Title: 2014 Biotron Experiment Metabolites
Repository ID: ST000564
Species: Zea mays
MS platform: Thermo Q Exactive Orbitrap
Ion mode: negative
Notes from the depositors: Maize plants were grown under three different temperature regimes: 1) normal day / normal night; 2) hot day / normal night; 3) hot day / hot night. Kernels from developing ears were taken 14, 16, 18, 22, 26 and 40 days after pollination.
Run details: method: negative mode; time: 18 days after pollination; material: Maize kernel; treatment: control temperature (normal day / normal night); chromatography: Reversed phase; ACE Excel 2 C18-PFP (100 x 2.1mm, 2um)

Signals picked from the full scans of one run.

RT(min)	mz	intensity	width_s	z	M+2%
0.07	118.0160	1.1e7	1	-	-
0.07	127.0264	5.1e6	2	-	-
0.07	93.0205	3.7e6	1	-	-
0.07	117.0209	2.9e6	2	-	-
0.07	136.0266	2.7e6	1	-	-
0.07	108.0316	2.4e6	1	-	-
0.07	107.0363	2.0e6	1	-	-
0.07	111.0313	1.5e6	1	-	-
0.07	90.0094	1.5e6	2	-	-
0.07	135.0427	1.4e6	1	-	-
0.07	160.0378	1.4e6	2	-	-
0.07	94.0045	1.4e6	1	-	-
0.07	132.0318	1.4e6	1	-	-
0.07	142.0160	1.3e6	1	-	-
0.07	112.0154	1.3e6	1	-	-
0.07	145.0271	1.2e6	1	-	-
0.07	120.0318	1.1e6	1	-	-
0.07	109.0157	9.5e5	1	-	-
0.07	106.0410	9.4e5	2	-	-
0.07	135.0315	7.6e5	1	-	-
0.07	121.0157	7.2e5	1	-	-
0.07	134.0472	6.9e5	3	-	-
0.07	131.0364	6.9e5	2	-	-
0.07	123.0315	6.0e5	2	-	-
0.07	133.0271	6.0e5	1	-	-
0.07	144.0317	5.4e5	1	-	-
0.07	128.0104	5.3e5	1	-	-
0.07	108.0204	5.1e5	2	-	-
0.07	96.0201	5.1e5	1	-	-
0.07	119.0364	4.8e5	2	-	-
0.08	116.9284	7.2e6	1	-	-
0.08	92.9276	5.4e5	2	-	-
0.08	102.9565	1.2e6	1	-	-
0.08	88.0035	6.0e5	3	-	-
0.08	132.8677	4.7e5	1	-	-
0.08	104.9537	4.6e5	1	-	-
0.08	170.8708	4.3e5	2	-	-
0.09	190.9282	7.7e6	1	1	5
0.09	187.9286	5.6e6	1	1	2
0.09	146.9386	5.1e6	1	1	-
0.09	143.9389	3.2e6	1	1	2
0.09	258.9158	1.2e6	1	-	-
0.09	184.9289	1.2e6	1	-	-
0.09	180.8995	1.1e6	2	-	-
0.09	140.9393	8.4e5	1	-	-
0.09	308.8640	8.3e5	1	-	-
0.09	326.9026	6.7e5	1	-	-
0.09	136.9099	6.4e5	2	-	-
0.09	255.9164	4.8e5	1	-	-
0.09	394.8906	4.3e5	2	-	-
0.10	174.9558	4.0e6	33	-	-
0.11	91.0033	3.0e6	3	-	-
0.11	161.0455	7.4e5	9	-	-
0.11	207.0509	6.3e5	11	1	-
0.12	100.0036	8.1e5	13	-	-
0.14	112.9990	1.0e6	41	-	-
0.14	92.0249	7.8e5	10	-	-
0.17	91.0031	3.9e6	4	-	-
0.19	91.0031	4.0e6	2	-	-
0.22	91.0031	4.2e6	1	-	-
0.25	91.0031	4.4e6	2	-	-
0.29	242.9434	9.0e5	33	-	-
0.31	88.9875	7.2e6	15	-	-
0.31	91.0031	4.5e6	2	-	-
0.39	91.0031	4.7e6	5	-	-
0.43	172.9370	5.2e5	34	-	-
0.47	248.9603	6.8e5	33	-	-
0.47	198.9360	1.2e6	34	-	-
0.47	164.9569	6.0e5	33	-	-
0.49	88.9875	7.2e6	8	1	1
0.50	200.9651	1.1e6	31	-	-
0.53	116.9827	5.0e5	32	-	-
0.54	112.9854	8.5e6	34	-	-
0.54	91.0031	5.0e6	8	-	-
0.58	156.9752	8.2e5	29	-	-
0.59	110.9697	5.0e5	31	-	-
0.60	96.9692	7.7e5	34	-	-
0.61	88.9875	7.4e6	11	-	-
0.64	294.9532	7.4e5	4	1	14
0.64	170.8329	8.6e5	2	1	50
0.64	168.8360	6.2e5	2	-	-
0.65	228.9634	4.6e5	5	-	-
0.66	226.9661	3.3e6	5	-	-
0.66	148.9495	6.7e5	4	1	47
0.66	408.9329	4.5e5	3	1	21
0.67	156.9628	1.4e6	4	1	14
0.67	340.9463	1.1e6	3	1	26
0.67	290.9479	6.6e5	4	1	13
0.67	270.9429	6.2e5	3	1	6
0.67	130.9836	2.7e6	4	1	14
0.67	386.9393	2.3e6	2	1	36
0.67	262.9302	6.5e5	3	1	65
0.67	114.9886	6.2e5	3	1	16
0.68	158.9785	2.3e7	4	1	14
0.68	272.9591	1.4e7	3	1	26
0.68	244.9636	1.0e6	2	1	91
0.68	288.9367	7.6e5	4	1	14
0.68	180.9732	2.0e6	1	1	-
0.68	178.9775	1.5e6	1	-	-
0.68	152.9784	1.3e6	1	-	-
0.68	206.9725	5.7e5	1	-	-
0.69	440.8813	1.1e6	2	1	46
0.69	424.9078	6.0e5	1	1	31
0.69	356.9201	4.7e5	2	1	33
0.69	242.9398	4.4e6	2	-	-
0.69	394.8888	1.0e6	2	1	25
0.69	244.9374	9.6e5	2	1	4
0.69	310.9274	9.5e5	2	1	20
0.69	243.9399	5.8e5	2	1	8
0.70	326.9010	3.1e6	2	1	25
0.70	410.8617	2.6e6	2	1	31
0.71	216.9390	1.0e6	5	1	-
0.71	172.9491	5.3e5	4	-	-
0.71	494.8233	5.2e5	2	1	43
0.72	464.8053	2.0e6	3	1	38
0.72	280.9079	1.6e6	3	1	14
0.72	548.7669	1.4e6	2	1	45
0.72	364.8694	1.2e6	3	1	20
0.72	632.7265	8.2e5	2	1	53
0.72	196.9469	8.2e5	4	1	9
0.72	448.8314	6.6e5	3	1	28
0.72	532.7915	5.8e5	3	1	37
0.72	716.6886	5.2e5	2	1	58
0.72	386.7999	4.3e5	2	-	-
0.72	296.8820	7.1e6	3	1	22
0.72	380.8432	4.2e6	3	1	27
0.72	212.9206	3.3e6	3	1	14
0.72	96.9597	2.0e6	2	-	-
0.72	180.9215	1.3e6	2	-	-
0.72	302.8386	9.6e5	2	-	-
0.73	128.9596	4.0e7	3	1	7
0.73	426.9447	4.9e5	3	1	15
0.74	386.8094	1.4e6	2	1	28
0.74	348.8531	1.4e6	2	1	21
0.74	302.8480	1.2e6	2	-	-
0.74	342.9830	1.1e6	4	1	8
0.74	470.7707	9.0e5	2	-	-
0.74	554.7325	6.2e5	2	-	-
0.74	370.8353	4.2e5	2	-	-
0.74	432.8153	4.2e5	2	-	-
0.74	180.9311	8.5e6	2	1	6
0.74	264.8923	1.8e6	2	1	14
0.74	164.9569	8.7e5	3	-	-
0.74	400.8250	4.7e5	2	-	-
0.75	187.9964	2.6e6	2	1	7
0.75	118.9307	1.0e6	2	-	-
0.75	316.8636	7.5e5	2	-	-
0.75	215.0075	1.9e6	2	1	6
0.75	257.0658	6.3e5	2	-	-
0.75	239.9676	5.7e5	2	-	-
0.75	172.0224	4.6e5	2	-	-
0.76	154.0621	7.6e6	2	1	-
0.76	104.0350	7.5e6	2	1	-
0.76	173.1043	2.5e6	2	1	-
0.76	232.9023	2.3e6	4	-	-
0.76	253.9474	1.0e6	2	1	13
0.76	170.9020	6.9e5	4	-	-
0.76	266.9789	6.8e5	2	-	-
0.76	215.9915	5.5e5	3	-	-
0.77	131.0462	1.5e7	3	-	-
0.77	96.9692	1.2e7	5	-	-
0.77	284.0988	1.2e6	3	1	-
0.77	113.0355	7.8e5	3	-	-
0.77	305.9185	5.7e5	2	-	-
0.77	286.1136	2.8e6	2	1	-
0.77	267.9623	2.0e6	3	1	7
0.77	303.0236	1.1e6	2	1	-
0.77	356.9995	1.1e6	3	1	-
0.77	88.0399	9.7e5	1	-	-
0.77	241.0928	6.5e5	3	-	-
0.77	403.8955	4.7e5	2	-	-
0.77	368.8351	4.5e5	4	-	-
0.78	313.1244	2.0e6	3	1	-
0.78	176.9358	1.1e6	3	-	-
0.78	394.9543	7.6e5	4	-	-
0.78	78.9584	5.0e5	3	-	-
0.78	133.0335	8.5e6	3	-	-
0.78	280.9940	2.4e6	3	-	-
0.78	88.0399	1.5e6	2	-	-
0.78	316.0548	1.1e6	2	1	-
0.78	311.1095	7.7e5	3	1	-
0.78	330.8790	7.7e5	3	-	-
0.78	218.9942	6.4e5	2	-	-
0.79	132.0302	1.9e8	3	1	1
0.79	145.0617	9.8e7	3	1	1
0.79	259.0217	1.1e7	5	1	3
0.79	300.1301	4.9e6	3	1	3
0.79	194.9464	3.7e6	3	-	-
0.79	243.0386	3.2e6	3	1	3
0.79	229.0230	2.8e6	3	1	7
0.79	171.0062	2.3e6	4	-	-
0.79	127.0514	2.2e6	3	1	-
0.79	115.0034	2.1e6	2	-	-
0.79	114.0196	1.2e6	3	-	-
0.79	329.0862	1.1e6	2	1	-
0.79	71.0131	7.0e5	2	-	-
0.79	146.0588	6.5e5	2	-	-
0.79	228.0640	6.1e5	3	-	-
0.79	312.0931	5.9e5	3	-	-
0.79	211.0821	5.1e5	3	-	-
0.79	416.9274	4.7e5	3	-	-
0.79	349.0540	4.2e5	4	-	-
0.79	217.0480	4.6e7	3	1	35
0.79	327.1409	2.2e7	2	1	2
0.79	118.0509	1.2e7	3	1	-
0.79	325.1243	9.2e6	3	1	-
0.79	314.1095	1.8e6	2	1	-
0.79	298.1134	1.7e6	3	1	-
0.79	319.1146	1.5e6	3	1	-
0.79	229.0116	1.1e6	4	-	-
0.79	213.0489	6.8e5	3	-	-
0.79	265.0202	5.2e5	3	-	-
0.79	414.9807	4.4e5	2	-	-
0.80	181.0714	1.1e8	3	1	1
0.80	227.0772	1.9e7	3	1	2
0.80	195.0507	1.9e7	3	1	2
0.80	279.0480	1.1e7	2	1	2
0.80	184.9855	8.8e6	4	1	2
0.80	245.0427	2.7e6	3	1	-
0.80	96.9597	2.2e6	3	-	-
0.80	271.0666	1.5e6	3	1	-
0.80	186.0515	1.4e6	2	-	-
0.80	110.9850	6.7e5	4	-	-
0.80	293.0635	5.8e5	3	-	-
0.80	215.0329	1.9e7	4	1	31
0.80	225.0614	1.5e7	4	1	-
0.80	371.1354	8.2e6	2	1	3
0.80	119.0348	3.1e6	4	1	-
0.80	370.1391	2.1e6	2	-	-
0.80	232.8927	4.4e5	5	-	-
0.81	89.0239	7.6e6	4	1	-
0.81	277.0320	4.0e6	3	1	-
0.81	113.0243	3.0e6	4	1	-
0.81	71.0132	1.5e6	4	1	-
0.81	330.0704	1.0e6	3	1	-
0.81	317.0389	9.8e5	3	1	-
0.81	151.0610	4.5e5	4	-	-
0.81	179.0558	4.4e7	4	1	-
0.81	369.1209	8.8e6	3	1	-
0.81	88.9875	7.8e6	4	1	-
0.81	328.1245	4.9e6	2	1	3
0.81	244.0226	3.8e6	3	1	-
0.81	281.9782	2.9e6	3	1	9
0.81	368.1241	2.2e6	3	-	-
0.81	209.0301	1.0e6	3	-	-
0.81	385.1154	7.4e5	2	1	-
0.81	278.0562	6.9e5	2	-	-
0.81	354.1091	6.8e5	2	-	-
0.81	197.0663	5.3e5	3	-	-
0.81	244.0669	4.9e5	3	-	-
0.81	383.1002	4.5e5	2	-	-
0.81	177.0401	4.4e5	5	-	-
0.81	129.0194	4.4e5	7	-	-
0.82	146.0456	3.1e8	3	1	1
0.82	128.0354	8.9e6	3	1	-
0.82	161.0452	8.7e6	4	1	-
0.82	367.1045	4.6e6	3	1	-
0.82	326.1092	4.4e6	3	1	-
0.82	331.0550	4.0e6	2	1	7
0.82	143.0349	3.5e6	4	1	-
0.82	237.0614	3.3e6	3	1	-
0.82	101.0240	3.2e6	4	1	-
0.82	355.1050	2.9e6	2	1	-
0.82	102.0557	2.5e6	3	1	-
0.82	223.0455	1.8e6	4	1	-
0.82	353.0891	1.7e6	2	1	-
0.82	131.0348	1.6e6	4	-	-
0.82	193.0353	1.2e6	5	1	-
0.82	366.1079	1.1e6	3	-	-
0.82	147.0431	1.1e6	3	-	-
0.82	269.0514	8.2e5	3	-	-
0.82	266.0040	7.6e5	3	-	-
0.82	352.0928	5.5e5	2	-	-
0.82	353.0363	5.5e5	3	-	-
0.82	466.9877	4.8e5	2	-	-
0.82	219.0982	4.5e5	2	-	-
0.82	165.0403	2.9e7	4	1	1
0.82	230.0067	1.6e6	6	1	9
0.82	276.9882	1.2e6	6	-	-
0.82	87.0082	1.1e6	5	-	-
0.82	315.0806	8.6e5	3	1	-
0.82	175.0469	5.7e5	2	-	-
0.82	219.9779	4.6e5	3	-	-
0.83	458.1511	7.7e6	2	1	5
0.83	409.0743	4.3e6	2	1	4
0.83	594.0845	4.3e5	2	-	-
0.83	357.1033	1.5e7	2	1	3
0.83	311.0978	3.6e6	2	1	1
0.83	347.0749	2.6e6	3	1	35
0.83	457.1667	1.8e6	3	1	-
0.83	490.1766	1.1e6	2	1	-
0.83	444.1359	9.8e5	3	1	-
0.83	214.0329	8.9e5	3	-	-
0.83	496.1073	6.8e5	2	1	-
0.83	441.1024	4.8e5	3	-	-
0.84	135.0299	7.4e6	3	1	-
0.84	401.0939	1.1e6	2	1	-
0.84	389.1304	8.7e5	2	1	-
0.84	343.1245	7.2e5	3	1	-
0.84	166.9747	4.0e6	2	1	-
0.84	207.0509	2.2e6	5	-	-
0.84	174.0881	1.2e6	2	1	-
0.84	441.0646	1.2e6	2	1	8
0.84	251.9887	4.3e5	6	-	-
0.85	112.9853	3.1e6	1	1	-
0.85	146.0646	1.1e6	1	-	-
0.85	213.0171	4.5e5	2	-	-
0.85	526.1181	8.0e5	1	-	-
0.86	488.1624	1.9e7	4	1	5
0.86	431.1041	8.1e6	1	1	-
0.86	487.1781	7.7e6	8	1	-
0.86	565.0472	2.9e6	3	1	-
0.86	221.0301	2.3e6	3	1	-
0.86	385.0993	1.3e6	1	-	-
0.86	509.0902	9.5e5	2	1	-
0.86	460.1668	9.2e5	2	-	-
0.86	477.1452	6.2e5	2	-	-
0.86	527.1014	5.3e5	10	-	-
0.86	535.0369	4.9e5	3	-	-
0.86	402.0094	4.3e5	2	-	-
0.86	507.1562	9.4e5	4	1	-
0.86	404.1036	7.6e5	6	-	-
0.87	624.1372	3.1e6	2	2	-
0.87	402.9940	2.7e6	4	1	5
0.87	795.1926	1.9e6	2	2	-
0.87	551.1828	1.8e6	2	1	-
0.87	417.1246	9.1e5	3	1	-
0.87	355.0878	4.4e5	2	-	-
0.88	341.1083	8.2e7	3	1	3
0.88	209.0662	3.3e6	3	1	-
0.88	533.1711	3.0e6	2	1	-
0.88	447.1361	2.7e6	2	1	4
0.88	491.1605	2.7e6	3	1	6
0.88	191.0558	1.8e6	7	1	-
0.88	267.0719	1.6e6	2	1	-
0.88	609.1890	1.4e6	3	1	5
0.88	426.0218	1.2e6	4	1	-
0.88	160.0615	9.1e5	4	-	-
0.88	549.1664	7.9e5	3	1	-
0.88	806.7081	7.3e5	2	2	-
0.88	966.2510	5.8e5	2	1	-
0.88	545.2202	5.6e5	3	1	-
0.88	386.9117	5.3e5	3	-	-
0.88	725.6808	5.1e5	2	2	-
0.88	543.1098	4.4e5	2	2	-
0.88	885.2257	4.2e5	2	2	-
0.88	387.1142	3.3e8	3	1	3
0.88	683.2254	2.9e7	3	1	8
0.88	729.2294	6.2e6	3	1	10
0.88	521.1717	4.8e6	3	1	6
0.88	519.1572	3.4e6	3	1	-
0.88	502.1782	1.5e6	2	1	-
0.88	428.1402	1.2e6	3	1	-
0.88	714.1690	1.0e6	3	2	-
0.88	382.1346	8.4e5	3	1	-
0.88	635.6486	7.6e5	2	2	-
0.88	105.0190	5.3e5	5	-	-
0.88	815.2668	4.6e5	3	1	-
0.89	439.0863	1.7e7	8	1	4
0.89	781.2006	1.5e6	11	-	-
0.89	719.2011	1.2e6	8	-	-
0.89	588.0739	5.3e5	3	-	-
0.89	377.0855	1.7e7	7	1	29
0.89	732.2083	5.0e5	3	2	-
0.89	193.0715	4.3e5	6	-	-
0.90	474.1467	4.8e6	8	1	5
0.90	236.0231	5.5e5	3	-	-
0.90	721.1990	4.8e5	4	-	-
0.90	461.1514	4.6e5	5	1	-
0.90	665.1461	1.6e6	3	1	6
0.90	473.1621	1.5e6	8	1	-
0.90	601.1375	1.4e6	11	1	-
0.91	471.0747	6.2e6	4	1	7
0.91	813.1937	7.6e5	4	1	19
0.91	767.1855	4.2e5	4	1	-
0.91	91.0031	5.6e6	28	-	-
0.91	323.0282	2.8e6	4	1	-
0.92	128.9596	9.2e5	4	-	-
0.92	113.0243	7.5e5	10	-	-
0.92	523.0474	5.6e5	4	1	13
0.92	455.1013	4.8e6	6	1	4
0.93	89.0239	1.9e6	3	1	-
0.93	217.0483	1.3e6	4	1	32
0.93	215.0328	1.3e6	4	1	27
0.93	526.1183	4.3e5	5	1	-
0.93	145.0617	4.2e6	6	1	-
0.93	96.9692	2.4e6	10	-	-
0.93	195.0329	1.2e6	3	1	-
0.93	87.0082	1.1e6	46	-	-
0.93	327.1407	4.6e5	3	1	-
0.94	131.0462	7.1e5	5	-	-
0.94	429.1242	7.1e5	5	1	-
0.94	446.1511	7.4e5	5	1	-
0.95	96.9597	8.4e5	3	-	-
0.95	112.9990	7.2e5	14	-	-
0.95	149.0452	2.2e6	7	1	-
0.95	89.0240	1.7e6	3	-	-
0.96	276.9884	8.2e5	15	-	-
0.96	163.0609	8.0e5	3	1	-
0.97	96.9597	8.4e5	4	-	-
